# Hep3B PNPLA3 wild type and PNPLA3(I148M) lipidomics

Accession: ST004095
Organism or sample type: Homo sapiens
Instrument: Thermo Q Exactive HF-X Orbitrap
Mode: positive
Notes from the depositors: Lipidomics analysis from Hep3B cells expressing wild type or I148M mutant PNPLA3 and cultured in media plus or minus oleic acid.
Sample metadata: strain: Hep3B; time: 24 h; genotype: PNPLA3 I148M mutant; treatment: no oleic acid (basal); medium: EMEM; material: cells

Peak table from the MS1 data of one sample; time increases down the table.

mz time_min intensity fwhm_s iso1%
800.5889 9.89 9.6e5 13 -
651.5342 9.89 8.6e5 9 43
756.6171 9.91 5.7e5 6 -
806.4955 9.92 1.3e6 8 47
794.5089 9.92 7.6e5 8 52
282.2789 9.92 5.7e5 31 -
549.4874 9.94 5.8e6 9 39
722.5327 9.94 1.6e6 14 62
814.5364 9.94 1.4e6 8 54
928.5914 9.94 1.2e6 9 -
756.4749 9.94 9.5e5 12 -
720.4942 9.94 8.1e5 6 -
719.5701 9.95 3.0e6 9 48
721.5023 9.95 8.6e5 9 29
573.4881 9.95 6.4e5 10 -
762.5618 9.95 5.0e5 12 -
246.1012 9.95 5.0e5 130 -
878.5737 9.97 2.1e6 12 50
601.5180 9.97 1.5e6 11 -
760.5823 9.98 1.1e6 236 -
770.5599 10.00 6.1e5 15 -
722.5701 10.01 1.3e6 28 -
824.5913 10.03 3.4e6 13 46
602.5227 10.03 8.5e5 9 -
861.5474 10.03 8.1e5 8 -
571.4611 10.03 7.7e5 25 -
750.5077 10.04 5.1e6 7 41
870.5227 10.04 1.4e6 13 -
832.5097 10.04 7.3e5 7 -
463.3315 10.06 4.4e6 6 33
575.5034 10.06 2.8e6 30 -
791.5429 10.06 1.7e6 11 99
803.0368 10.06 1.3e6 12 -
780.3970 10.06 1.1e6 11 -
1193.3147 10.06 1.1e6 7 -
1472.0673 10.06 8.4e5 7 95
1591.0771 10.06 7.4e5 5 -
938.5101 10.06 6.0e5 11 -
774.2140 10.07 3.9e6 9 -
786.9716 10.07 3.5e6 10 -
781.6412 10.07 3.3e6 13 -
775.2055 10.07 1.8e6 10 -
787.9858 10.07 1.8e6 10 -
1536.0993 10.07 1.6e6 15 -
1181.8172 10.07 1.1e6 4 -
798.5299 10.07 8.6e5 12 -
786.5604 10.07 8.5e5 10 -
731.5793 10.07 7.1e5 8 -
264.2686 10.07 5.9e5 7 -
818.5088 10.09 5.1e6 13 47
715.5739 10.09 4.3e6 12 43
1582.0851 10.09 1.6e6 7 80
409.7536 10.09 1.1e6 15 -
1540.0554 10.09 9.0e5 8 -
882.5994 10.10 3.6e6 19 68
214.4587 10.10 1.9e6 12 -
1510.0819 10.10 1.2e6 14 97
1804.2236 10.10 1.1e6 6 94
799.5291 10.10 9.5e5 10 56
1500.0911 10.10 8.1e5 9 -
835.5891 10.10 7.3e5 12 -
781.7156 10.10 6.2e5 5 -
1572.0874 10.10 5.5e5 5 -
520.5085 10.12 2.7e6 10 40
1006.6690 10.12 2.7e6 7 58
836.5454 10.12 2.2e6 12 57
214.4617 10.12 1.7e6 23 -
780.1625 10.12 1.3e6 8 74
780.9697 10.12 1.3e6 9 48
1182.3220 10.12 1.2e6 7 -
864.5088 10.12 1.0e6 12 -
1041.7031 10.13 5.5e6 8 68
1046.6580 10.13 3.7e6 9 64
780.4201 10.13 1.5e6 13 46
1537.1025 10.13 1.2e6 16 57
410.2556 10.13 6.5e5 8 -
1542.0656 10.13 6.2e5 8 -
1586.1144 10.15 3.0e6 11 107
1498.0852 10.15 1.4e6 11 97
1584.0893 10.15 9.0e5 10 -
637.5200 10.18 1.5e6 7 -
1588.1246 10.19 1.6e6 11 -
914.5743 10.19 1.6e6 5 -
844.5267 10.19 1.5e6 14 -
845.5297 10.19 1.3e6 12 -
524.5037 10.19 1.1e6 5 -
201.6387 10.19 6.5e5 11 -
613.5193 10.19 5.8e5 9 -
810.5809 10.21 1.5e6 13 -
850.6047 10.21 9.9e5 12 -
1541.0490 10.21 9.8e5 18 -
1468.0378 10.21 5.9e5 7 133
201.6433 10.21 5.9e5 15 -
246.1010 10.21 5.8e5 24 -
1518.0523 10.22 5.2e6 8 96
1544.0694 10.22 4.0e6 13 83
786.5302 10.22 2.9e6 8 66
1495.0562 10.22 1.2e6 12 -
884.6079 10.22 8.4e5 28 -
799.9152 10.22 7.4e5 16 -
